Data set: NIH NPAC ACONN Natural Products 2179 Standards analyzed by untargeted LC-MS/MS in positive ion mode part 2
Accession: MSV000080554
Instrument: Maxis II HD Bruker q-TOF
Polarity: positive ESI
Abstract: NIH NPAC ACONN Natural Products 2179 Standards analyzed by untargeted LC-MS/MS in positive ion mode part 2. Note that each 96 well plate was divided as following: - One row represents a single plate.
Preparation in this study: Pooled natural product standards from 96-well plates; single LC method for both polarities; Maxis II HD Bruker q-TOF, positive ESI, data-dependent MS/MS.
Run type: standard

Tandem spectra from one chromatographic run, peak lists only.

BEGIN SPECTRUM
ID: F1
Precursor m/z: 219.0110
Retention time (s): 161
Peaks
	79.0176 [9]
	86.9533 [4]
	97.0104 [17]
	125.9738 [7]
	133.0688 [5]
	140.9986 [13]
	143.9834 [57]
	145.9799 [5]
	159.0088 [100]
	163.9664 [5]
END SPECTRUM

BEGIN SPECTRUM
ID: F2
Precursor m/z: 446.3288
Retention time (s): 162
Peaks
	105.0728 [3]
	111.1086 [4]
	112.1123 [13]
	135.0760 [3]
	140.1103 [4]
	151.0392 [5]
	276.8844 [3]
	405.2696 [4]
	428.3110 [3]
	446.3265 [100]
END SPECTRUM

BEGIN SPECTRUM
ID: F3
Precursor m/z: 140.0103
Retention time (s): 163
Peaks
	79.0017 [16]
	87.9993 [21]
	97.0071 [43]
	99.0029 [100]
	105.0134 [16]
	110.0136 [34]
	110.9779 [16]
	119.0152 [34]
	124.9655 [59]
	135.9673 [15]
END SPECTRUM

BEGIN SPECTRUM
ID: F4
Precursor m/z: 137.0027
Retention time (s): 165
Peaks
	76.9967 [14]
	77.9849 [11]
	86.0021 [38]
	86.9924 [90]
	95.0082 [96]
	95.9773 [18]
	95.9992 [100]
	104.0140 [60]
	116.0076 [26]
	125.0110 [21]
END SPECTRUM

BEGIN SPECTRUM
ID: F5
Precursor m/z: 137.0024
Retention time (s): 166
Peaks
	77.9880 [22]
	86.0029 [40]
	86.9930 [52]
	87.9303 [5]
	95.0101 [78]
	95.9991 [100]
	96.9998 [6]
	104.0145 [40]
	116.0057 [11]
	125.0112 [12]
END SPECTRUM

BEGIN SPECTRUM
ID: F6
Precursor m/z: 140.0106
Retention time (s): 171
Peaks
	88.0018 [19]
	90.9879 [16]
	97.0145 [31]
	99.0031 [100]
	101.9948 [27]
	111.0163 [24]
	117.0148 [16]
	119.0205 [27]
	123.0077 [15]
	127.9460 [14]
END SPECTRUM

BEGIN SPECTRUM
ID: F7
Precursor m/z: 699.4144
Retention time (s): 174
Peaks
	79.0210 [83]
	115.0394 [34]
	161.1346 [30]
	187.1502 [65]
	189.1647 [31]
	201.1648 [57]
	407.3331 [43]
	435.3269 [90]
	453.3402 [75]
	471.3488 [100]
END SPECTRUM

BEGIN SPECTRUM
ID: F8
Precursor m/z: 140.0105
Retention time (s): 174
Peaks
	80.9913 [47]
	97.0069 [79]
	99.0037 [100]
	110.0088 [22]
	117.0088 [28]
	119.0143 [38]
	120.9799 [29]
	124.9644 [39]
	125.9725 [29]
	127.0137 [37]
END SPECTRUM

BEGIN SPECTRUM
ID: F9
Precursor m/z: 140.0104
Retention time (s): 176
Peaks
	78.9954 [52]
	79.0203 [17]
	80.9887 [16]
	97.0080 [100]
	98.0020 [17]
	99.0047 [62]
	123.9763 [20]
	124.9626 [35]
	124.9877 [21]
	125.0006 [23]
END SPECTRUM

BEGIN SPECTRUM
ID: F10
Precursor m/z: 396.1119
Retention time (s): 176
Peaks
	79.0170 [26]
	211.0691 [39]
	214.0695 [27]
	215.0300 [33]
	275.0839 [28]
	297.1001 [40]
	304.1125 [29]
	318.0974 [100]
	327.0992 [35]
	336.0973 [27]
END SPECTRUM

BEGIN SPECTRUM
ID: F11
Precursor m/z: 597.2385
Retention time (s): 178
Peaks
	79.0209 [100]
	172.9963 [14]
	395.4857 [13]
	423.1807 [13]
	519.3975 [13]
	519.4879 [16]
	520.0001 [21]
	528.4907 [35]
	529.0096 [28]
	537.5018 [13]
END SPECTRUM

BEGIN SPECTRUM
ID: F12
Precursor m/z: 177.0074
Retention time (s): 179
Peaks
	86.0028 [29]
	86.9933 [13]
	95.0094 [100]
	96.0063 [29]
	104.0150 [50]
	105.0118 [8]
	116.0065 [26]
	117.0039 [16]
	125.0114 [9]
	147.0083 [11]
END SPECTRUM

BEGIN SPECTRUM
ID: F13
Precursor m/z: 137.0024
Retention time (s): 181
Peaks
	77.9858 [19]
	86.0041 [15]
	86.9921 [67]
	87.9983 [9]
	95.0092 [100]
	95.9989 [91]
	104.0142 [60]
	109.9894 [9]
	116.0071 [19]
	125.0110 [15]
END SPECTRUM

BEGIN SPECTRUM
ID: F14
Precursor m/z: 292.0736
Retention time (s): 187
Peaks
	163.0372 [31]
	172.9513 [55]
	174.0294 [47]
	176.0435 [100]
	181.0193 [35]
	190.9659 [83]
	227.0226 [51]
	239.0731 [94]
	245.0321 [41]
	256.0689 [30]
END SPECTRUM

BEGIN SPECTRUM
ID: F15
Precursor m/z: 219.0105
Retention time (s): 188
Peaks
	95.0102 [11]
	98.9958 [8]
	107.9677 [7]
	140.9985 [17]
	143.9838 [25]
	145.9788 [18]
	153.9241 [8]
	158.9512 [7]
	159.0089 [100]
	219.0115 [18]
END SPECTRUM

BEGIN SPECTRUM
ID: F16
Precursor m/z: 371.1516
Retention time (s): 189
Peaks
	135.0443 [100]
	154.9432 [15]
	172.9506 [19]
	190.9618 [21]
	232.9578 [16]
	250.9644 [16]
	255.0669 [18]
	269.0834 [51]
	295.0964 [15]
	315.0864 [17]
END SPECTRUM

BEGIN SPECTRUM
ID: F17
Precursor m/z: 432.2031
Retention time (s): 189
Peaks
	79.0232 [17]
	136.0749 [74]
	163.0396 [100]
	164.0695 [18]
	219.1055 [23]
	255.1021 [16]
	298.1095 [17]
	304.1387 [20]
	338.1889 [24]
	370.2036 [65]
END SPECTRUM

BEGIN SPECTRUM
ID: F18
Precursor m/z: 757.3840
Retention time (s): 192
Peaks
	79.0201 [100]
	187.1490 [31]
	189.1633 [15]
	201.1639 [12]
	205.1584 [15]
	393.3176 [16]
	411.3246 [15]
	439.3204 [20]
	457.3334 [73]
	458.3372 [15]
END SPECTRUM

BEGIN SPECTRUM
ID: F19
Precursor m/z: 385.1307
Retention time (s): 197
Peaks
	146.0730 [7]
	161.1018 [6]
	170.9552 [10]
	174.0752 [6]
	175.0777 [100]
	188.9673 [13]
	189.0928 [20]
	217.0867 [31]
	248.9741 [7]
	321.1265 [6]
END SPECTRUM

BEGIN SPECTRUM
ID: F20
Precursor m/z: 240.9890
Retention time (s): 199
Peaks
	84.9578 [100]
	102.9712 [11]
	120.9798 [14]
	134.9855 [9]
	140.0075 [8]
	152.9919 [14]
	162.9746 [19]
	180.9855 [57]
	181.0173 [9]
	198.9954 [49]
END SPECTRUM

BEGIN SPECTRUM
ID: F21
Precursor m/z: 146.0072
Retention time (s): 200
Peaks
	86.0037 [30]
	90.9462 [18]
	95.0091 [100]
	104.0143 [31]
	106.9307 [11]
	116.0066 [14]
	116.9086 [25]
	117.9708 [13]
	125.0120 [28]
	134.9236 [14]
END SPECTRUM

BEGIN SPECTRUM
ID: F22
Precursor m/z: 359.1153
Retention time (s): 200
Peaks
	79.0506 [17]
	105.0444 [17]
	122.0378 [23]
	155.0723 [64]
	159.0468 [18]
	165.0557 [80]
	211.0591 [21]
	213.0754 [19]
	219.0669 [28]
	359.1131 [100]
END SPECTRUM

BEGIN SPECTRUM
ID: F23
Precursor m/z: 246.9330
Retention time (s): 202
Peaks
	90.9031 [16]
	143.0117 [37]
	143.9842 [28]
	153.8947 [19]
	159.0077 [100]
	168.9170 [15]
	171.9044 [51]
	186.9283 [46]
	187.0020 [54]
	189.9153 [19]
END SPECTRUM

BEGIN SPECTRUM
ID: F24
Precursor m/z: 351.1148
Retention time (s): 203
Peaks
	85.0993 [98]
	153.0684 [78]
	211.0536 [71]
	225.0432 [72]
	269.0354 [79]
	271.0523 [72]
	272.0243 [98]
	279.1068 [82]
	296.0275 [74]
	333.1797 [100]
END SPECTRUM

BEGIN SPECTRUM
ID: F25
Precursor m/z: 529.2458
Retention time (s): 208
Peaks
	95.0512 [38]
	123.0809 [29]
	137.0996 [24]
	231.1073 [40]
	373.1748 [63]
	377.1738 [36]
	433.1969 [30]
	451.2112 [100]
	452.2095 [35]
	469.2278 [52]
END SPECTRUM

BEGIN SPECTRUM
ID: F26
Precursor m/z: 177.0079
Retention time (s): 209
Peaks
	78.9911 [9]
	86.0012 [31]
	86.9961 [20]
	95.0088 [100]
	96.0066 [22]
	97.0057 [9]
	104.0145 [40]
	116.0069 [19]
	117.0038 [15]
	147.0057 [10]
END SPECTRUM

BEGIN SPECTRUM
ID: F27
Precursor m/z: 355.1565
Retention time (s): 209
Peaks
	133.0320 [15]
	163.0407 [100]
	181.0576 [12]
	216.9725 [9]
	220.0984 [13]
	225.0873 [10]
	255.0976 [11]
	269.0849 [44]
	293.1666 [12]
	299.0964 [15]
END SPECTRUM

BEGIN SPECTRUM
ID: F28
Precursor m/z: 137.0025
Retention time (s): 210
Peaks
	77.9879 [18]
	78.0136 [8]
	86.0022 [21]
	86.9922 [88]
	94.9798 [9]
	95.0090 [100]
	95.9985 [65]
	97.0029 [18]
	104.0143 [83]
	116.0067 [26]
END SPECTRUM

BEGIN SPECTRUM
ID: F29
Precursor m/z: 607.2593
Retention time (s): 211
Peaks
	79.0198 [59]
	95.0492 [100]
	149.1012 [31]
	159.0772 [30]
	194.1176 [31]
	198.1005 [32]
	391.1911 [30]
	415.1942 [30]
	451.2139 [97]
	469.2257 [43]
END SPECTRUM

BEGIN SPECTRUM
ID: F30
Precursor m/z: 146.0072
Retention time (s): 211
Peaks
	70.9579 [31]
	76.9948 [18]
	86.9928 [85]
	90.9493 [16]
	95.0109 [100]
	95.9998 [45]
	104.0153 [77]
	116.0075 [29]
	117.8989 [15]
	136.9132 [15]
END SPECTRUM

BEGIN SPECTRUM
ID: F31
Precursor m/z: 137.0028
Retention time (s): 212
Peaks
	77.9867 [22]
	86.0029 [51]
	86.9919 [48]
	87.9971 [13]
	95.0094 [100]
	95.9995 [70]
	97.0052 [18]
	104.0142 [37]
	116.0053 [24]
	125.0125 [19]
END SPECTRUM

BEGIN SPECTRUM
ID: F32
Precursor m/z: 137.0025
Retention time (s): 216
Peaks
	69.9830 [8]
	77.9877 [45]
	86.0024 [21]
	86.9930 [87]
	95.0096 [100]
	95.9991 [90]
	104.0142 [59]
	108.0103 [14]
	116.0052 [13]
	125.0108 [8]
END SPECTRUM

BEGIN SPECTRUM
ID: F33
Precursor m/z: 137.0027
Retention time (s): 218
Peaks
	77.9872 [22]
	86.0017 [34]
	86.9931 [100]
	87.9984 [12]
	95.0080 [69]
	95.9995 [70]
	97.0063 [21]
	104.0140 [43]
	116.0079 [26]
	125.0105 [11]
END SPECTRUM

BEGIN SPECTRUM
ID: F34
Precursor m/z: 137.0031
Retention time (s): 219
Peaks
	76.9999 [12]
	77.9866 [41]
	86.0028 [46]
	86.9923 [97]
	87.9949 [19]
	95.0090 [100]
	95.9987 [62]
	97.0041 [11]
	104.0149 [67]
	116.0061 [13]
END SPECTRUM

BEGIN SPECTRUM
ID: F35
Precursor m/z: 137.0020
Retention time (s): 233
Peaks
	77.9857 [20]
	79.0187 [11]
	86.0026 [23]
	86.9919 [60]
	95.0079 [80]
	95.9980 [100]
	104.0144 [43]
	105.0047 [10]
	108.0083 [11]
	116.0027 [8]
END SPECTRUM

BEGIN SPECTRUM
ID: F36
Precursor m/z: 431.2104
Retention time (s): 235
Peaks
	135.0439 [9]
	211.0763 [10]
	239.0701 [12]
	255.0658 [17]
	267.0652 [15]
	269.0813 [100]
	270.0837 [11]
	295.0964 [18]
	325.1436 [45]
	326.1476 [6]
END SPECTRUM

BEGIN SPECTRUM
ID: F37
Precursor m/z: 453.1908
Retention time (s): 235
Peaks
	147.0733 [2]
	163.0339 [5]
	215.0250 [2]
	291.0699 [3]
	293.0726 [12]
	294.9258 [3]
	337.0771 [3]
	337.2105 [3]
	340.1058 [2]
	453.1875 [100]
END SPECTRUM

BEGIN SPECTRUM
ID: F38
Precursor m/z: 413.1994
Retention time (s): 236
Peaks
	211.0728 [18]
	239.0671 [10]
	240.0698 [7]
	255.0660 [16]
	267.0660 [10]
	269.0813 [100]
	270.0836 [11]
	295.0979 [20]
	310.1152 [7]
	325.1502 [17]
END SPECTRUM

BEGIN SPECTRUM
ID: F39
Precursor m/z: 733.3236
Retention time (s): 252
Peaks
	265.0879 [50]
	309.1491 [16]
	353.1394 [100]
	354.1411 [26]
	573.1804 [33]
	589.1679 [16]
	591.1889 [31]
	697.3033 [61]
	698.3109 [23]
	715.3126 [36]
END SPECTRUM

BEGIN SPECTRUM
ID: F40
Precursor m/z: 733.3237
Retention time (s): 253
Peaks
	265.0876 [45]
	325.1451 [21]
	353.1388 [100]
	354.1455 [19]
	573.1761 [24]
	589.1742 [15]
	591.1862 [19]
	697.3029 [54]
	698.3146 [16]
	715.3197 [24]
END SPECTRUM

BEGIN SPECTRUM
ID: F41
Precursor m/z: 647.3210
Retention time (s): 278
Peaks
	118.0853 [4]
	181.1615 [4]
	186.0673 [4]
	309.1468 [3]
	347.0868 [3]
	452.1362 [4]
	494.2613 [3]
	515.2438 [5]
	571.3065 [5]
	647.3194 [100]
END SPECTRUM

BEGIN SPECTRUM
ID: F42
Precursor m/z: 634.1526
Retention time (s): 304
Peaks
	71.0857 [2]
	225.0618 [2]
	226.0427 [2]
	287.0138 [2]
	301.0489 [1]
	375.0975 [1]
	495.5800 [2]
	539.6912 [2]
	618.2202 [2]
	634.1540 [100]
END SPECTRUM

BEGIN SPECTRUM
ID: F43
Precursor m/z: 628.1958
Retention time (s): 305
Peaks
	223.0637 [36]
	225.0440 [99]
	226.0435 [23]
	283.0356 [22]
	285.0125 [39]
	299.0632 [87]
	300.0659 [24]
	355.0710 [100]
	356.0704 [24]
	371.1015 [61]
END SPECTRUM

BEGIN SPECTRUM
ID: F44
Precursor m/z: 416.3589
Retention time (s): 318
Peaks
	79.0195 [100]
	83.0875 [12]
	93.0717 [9]
	108.0880 [13]
	123.1182 [11]
	154.9588 [9]
	303.3036 [18]
	321.3150 [22]
	322.3245 [10]
	338.3402 [44]
END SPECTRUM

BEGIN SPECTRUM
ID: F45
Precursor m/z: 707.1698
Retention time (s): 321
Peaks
	225.0656 [1]
	226.0424 [1]
	227.0434 [2]
	229.0376 [1]
	287.0070 [1]
	301.0573 [3]
	358.0799 [1]
	359.0551 [1]
	622.9738 [1]
	707.1719 [100]
END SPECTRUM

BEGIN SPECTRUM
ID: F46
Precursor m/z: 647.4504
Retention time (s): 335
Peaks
	265.0627 [1]
	310.9272 [1]
	405.1864 [1]
	423.1989 [5]
	516.7697 [1]
	517.3602 [1]
	518.3179 [1]
	535.3228 [12]
	536.3343 [4]
	647.4521 [100]
END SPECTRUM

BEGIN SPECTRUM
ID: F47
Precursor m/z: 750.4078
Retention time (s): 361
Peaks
	333.0646 [4]
	387.2107 [4]
	487.1857 [3]
	693.3487 [15]
	694.3576 [5]
	695.3502 [6]
	709.3834 [100]
	710.3897 [41]
	711.3803 [30]
	712.3829 [4]
END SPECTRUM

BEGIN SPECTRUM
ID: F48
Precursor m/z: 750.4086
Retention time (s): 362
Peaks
	331.1450 [3]
	387.2076 [4]
	693.3550 [15]
	694.3594 [4]
	695.3513 [4]
	709.3839 [100]
	710.3856 [38]
	711.3827 [33]
	712.3904 [5]
END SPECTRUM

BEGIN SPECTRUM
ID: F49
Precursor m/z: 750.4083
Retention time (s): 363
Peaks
	331.1483 [4]
	693.3506 [14]
	694.3551 [7]
	695.3527 [6]
	709.3857 [100]
	710.3882 [38]
	711.3856 [34]
	712.3896 [4]
END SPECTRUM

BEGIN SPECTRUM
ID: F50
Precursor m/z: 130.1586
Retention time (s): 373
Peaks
	116.9742 [29]
	118.9644 [11]
	130.1613 [100]
END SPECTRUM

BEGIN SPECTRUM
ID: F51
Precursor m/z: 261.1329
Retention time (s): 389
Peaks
	105.0337 [6]
	117.0729 [4]
	123.1260 [4]
	154.9731 [5]
	161.0690 [6]
	170.9932 [18]
	191.0101 [4]
	194.0032 [6]
	210.8836 [7]
	261.1314 [100]
END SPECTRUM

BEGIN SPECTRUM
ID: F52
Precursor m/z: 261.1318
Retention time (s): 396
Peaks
	136.0891 [4]
	138.0675 [4]
	154.9458 [8]
	155.9496 [4]
	170.9894 [5]
	189.0096 [9]
	194.0132 [18]
	230.8182 [6]
	233.0061 [4]
	261.1311 [100]
END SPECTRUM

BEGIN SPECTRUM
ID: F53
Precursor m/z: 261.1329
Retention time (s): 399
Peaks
	87.9327 [3]
	164.1071 [9]
	170.9986 [8]
	172.9899 [5]
	194.0160 [11]
	200.9492 [3]
	228.8865 [4]
	245.1606 [3]
	256.8954 [4]
	261.1308 [100]
END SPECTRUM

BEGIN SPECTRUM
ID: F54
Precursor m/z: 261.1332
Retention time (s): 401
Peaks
	92.9495 [5]
	100.8959 [9]
	105.0698 [4]
	116.9741 [4]
	131.0807 [6]
	146.0727 [4]
	170.9963 [10]
	176.0021 [8]
	228.8969 [14]
	261.1299 [100]
END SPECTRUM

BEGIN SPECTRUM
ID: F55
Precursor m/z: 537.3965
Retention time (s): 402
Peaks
	71.0850 [5]
	80.9473 [3]
	147.9990 [3]
	281.3107 [5]
	282.2788 [19]
	299.3049 [3]
	348.1826 [3]
	366.2247 [3]
	448.1070 [3]
	537.3947 [100]
END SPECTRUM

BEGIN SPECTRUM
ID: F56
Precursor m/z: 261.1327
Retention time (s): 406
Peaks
	107.9710 [4]
	123.0492 [5]
	147.0873 [8]
	171.0012 [12]
	176.0068 [4]
	194.0138 [7]
	210.8870 [4]
	238.0033 [4]
	238.8689 [5]
	261.1327 [100]
END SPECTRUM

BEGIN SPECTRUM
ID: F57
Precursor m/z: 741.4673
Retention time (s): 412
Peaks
	327.0766 [18]
	383.1412 [45]
	439.2042 [58]
	495.2681 [87]
	496.2681 [28]
	551.3312 [41]
	607.3958 [75]
	608.3956 [27]
	663.4584 [100]
	664.4617 [29]
END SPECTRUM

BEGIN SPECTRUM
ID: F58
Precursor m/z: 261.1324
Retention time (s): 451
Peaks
	81.0554 [5]
	126.9722 [7]
	131.0844 [6]
	137.9295 [4]
	148.0492 [5]
	151.0758 [5]
	170.9947 [8]
	220.1680 [5]
	245.1561 [7]
	261.1324 [100]
END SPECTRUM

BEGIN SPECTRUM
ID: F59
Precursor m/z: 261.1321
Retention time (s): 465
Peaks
	72.9598 [5]
	105.0691 [5]
	107.0490 [10]
	128.0613 [6]
	129.1618 [4]
	133.1028 [6]
	147.0822 [4]
	162.0970 [13]
	204.1092 [5]
	261.1310 [100]
END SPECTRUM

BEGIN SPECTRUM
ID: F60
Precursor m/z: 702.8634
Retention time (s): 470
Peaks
	90.9756 [59]
	158.9658 [38]
	226.9514 [100]
	294.9382 [9]
	362.9278 [20]
	430.9159 [18]
	554.3362 [4]
	595.1035 [4]
	671.3847 [4]
	686.1408 [4]
END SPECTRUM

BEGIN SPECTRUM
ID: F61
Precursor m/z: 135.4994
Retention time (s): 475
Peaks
	70.9575 [15]
	72.9350 [100]
	85.9993 [44]
	86.9903 [34]
	90.9485 [34]
	95.0091 [88]
	95.9973 [61]
	104.0205 [21]
	108.9581 [37]
	125.0114 [29]
END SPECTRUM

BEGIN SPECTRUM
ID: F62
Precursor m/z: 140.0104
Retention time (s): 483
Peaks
	78.9961 [28]
	80.9919 [24]
	97.0081 [100]
	99.0017 [98]
	110.0084 [14]
	117.0129 [21]
	124.9643 [40]
	125.0021 [11]
	131.9965 [13]
	140.0128 [12]
END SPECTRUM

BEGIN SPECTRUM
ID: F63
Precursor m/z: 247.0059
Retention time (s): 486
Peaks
	125.0012 [23]
	140.9975 [25]
	143.0131 [66]
	143.9843 [37]
	153.8945 [24]
	159.0074 [100]
	168.9924 [40]
	171.9060 [31]
	186.9287 [45]
	187.0028 [76]
END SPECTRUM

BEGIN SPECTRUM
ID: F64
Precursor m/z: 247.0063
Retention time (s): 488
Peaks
	125.0018 [20]
	140.9972 [18]
	143.0130 [55]
	143.9837 [31]
	153.8943 [16]
	159.0071 [100]
	168.9183 [17]
	168.9929 [30]
	186.9291 [28]
	187.0025 [62]
END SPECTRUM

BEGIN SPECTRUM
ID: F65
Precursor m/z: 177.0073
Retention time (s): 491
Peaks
	86.0033 [26]
	86.9982 [13]
	95.0095 [100]
	96.0052 [22]
	104.0148 [41]
	105.0124 [15]
	108.9946 [8]
	116.0060 [24]
	117.0047 [12]
	125.0110 [13]
END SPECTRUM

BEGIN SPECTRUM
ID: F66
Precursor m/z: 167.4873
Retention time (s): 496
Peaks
	79.0199 [21]
	90.9462 [42]
	100.0032 [60]
	101.9992 [52]
	108.0181 [36]
	109.0074 [35]
	120.9819 [20]
	134.9562 [100]
	152.9327 [31]
	152.9682 [41]
END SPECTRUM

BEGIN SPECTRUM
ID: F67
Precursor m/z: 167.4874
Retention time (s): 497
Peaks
	90.9468 [40]
	99.9998 [63]
	100.9950 [29]
	101.9992 [100]
	108.0174 [30]
	109.0068 [37]
	111.0050 [54]
	134.9217 [47]
	134.9560 [92]
	152.9671 [58]
END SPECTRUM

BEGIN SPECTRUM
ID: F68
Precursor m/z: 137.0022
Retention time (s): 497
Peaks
	77.9854 [18]
	86.0015 [45]
	86.9923 [80]
	87.9243 [9]
	95.0090 [100]
	96.0004 [44]
	97.0044 [18]
	104.0137 [56]
	108.0112 [13]
	125.0102 [10]
END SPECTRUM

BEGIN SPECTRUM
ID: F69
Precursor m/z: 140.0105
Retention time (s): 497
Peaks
	78.9956 [17]
	80.9953 [17]
	97.0076 [100]
	99.0041 [65]
	101.9967 [24]
	109.9463 [21]
	110.0091 [42]
	118.0181 [13]
	124.9643 [32]
	127.9525 [19]
END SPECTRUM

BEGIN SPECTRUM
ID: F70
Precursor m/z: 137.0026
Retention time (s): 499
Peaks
	86.0019 [44]
	86.9914 [100]
	95.0098 [52]
	95.0774 [14]
	95.9995 [85]
	97.0026 [41]
	99.0054 [13]
	102.9532 [14]
	104.0148 [59]
	116.0062 [14]
END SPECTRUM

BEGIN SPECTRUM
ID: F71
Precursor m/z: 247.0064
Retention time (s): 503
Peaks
	125.0014 [34]
	140.9952 [19]
	143.0124 [85]
	143.9837 [68]
	159.0078 [100]
	168.9202 [38]
	168.9908 [53]
	171.9044 [50]
	186.9278 [31]
	187.0020 [80]
END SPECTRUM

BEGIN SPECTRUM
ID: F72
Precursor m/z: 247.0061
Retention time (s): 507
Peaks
	140.9985 [21]
	143.0129 [69]
	143.9841 [26]
	153.8943 [25]
	159.0079 [100]
	168.9169 [19]
	168.9922 [35]
	171.9049 [28]
	186.9296 [36]
	187.0037 [52]
END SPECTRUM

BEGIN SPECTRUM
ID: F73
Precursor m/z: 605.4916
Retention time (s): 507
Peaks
	152.9483 [61]
	155.9335 [30]
	170.9573 [100]
	188.9675 [20]
	321.9335 [15]
	536.4896 [12]
	545.4894 [64]
	545.9871 [24]
	575.4672 [11]
	575.9959 [14]
END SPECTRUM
